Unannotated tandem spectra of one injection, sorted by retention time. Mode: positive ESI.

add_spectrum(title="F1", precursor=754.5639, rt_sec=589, m_z=np.array([115.112, 117.091, 173.154, 291.215, 727.499, 728.002, 744.052, 744.563, 746.029, 750.552, 751.573, 752.078, 752.579, 753.018]), i=np.array([15, 10, 16, 7, 7, 8, 7, 7, 7, 8, 65, 100, 28, 7]))

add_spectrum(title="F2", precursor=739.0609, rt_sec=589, m_z=np.array([115.112, 173.154, 231.196, 233.173, 269.721, 289.235, 728.048, 735.493, 735.996, 736.497, 736.568, 736.997, 737.067, 737.503]), i=np.array([10, 30, 19, 14, 10, 15, 9, 79, 100, 78, 70, 31, 78, 19]))

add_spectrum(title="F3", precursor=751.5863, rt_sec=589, m_z=np.array([116.113, 117.091, 159.134, 173.154, 174.154, 233.174, 714.034, 714.554, 743.056, 743.551, 744.075, 747.531, 748.061, 748.524]), i=np.array([34, 69, 27, 100, 28, 63, 25, 32, 72, 51, 40, 33, 28, 45]))

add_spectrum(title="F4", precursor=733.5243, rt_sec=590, m_z=np.array([115.111, 117.090, 173.153, 231.194, 233.177, 251.162, 280.183, 309.202, 338.222, 347.276, 724.500, 724.999, 725.513, 733.517]), i=np.array([26, 15, 58, 34, 14, 24, 61, 20, 17, 13, 16, 19, 14, 100]))

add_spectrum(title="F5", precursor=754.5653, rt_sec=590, m_z=np.array([115.111, 117.091, 173.154, 233.171, 233.209, 265.967, 269.721, 717.508, 728.009, 743.058, 744.062, 751.571, 752.073, 752.575]), i=np.array([8, 6, 20, 4, 5, 4, 4, 4, 6, 5, 4, 76, 100, 59]))

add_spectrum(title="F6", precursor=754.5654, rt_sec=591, m_z=np.array([115.110, 117.091, 173.152, 231.195, 233.174, 743.549, 751.573, 752.075, 752.574]), i=np.array([7, 7, 13, 5, 4, 6, 93, 100, 49]))

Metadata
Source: Homo sapiens
Mass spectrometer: maXis
Sample: material: skin swab
Project: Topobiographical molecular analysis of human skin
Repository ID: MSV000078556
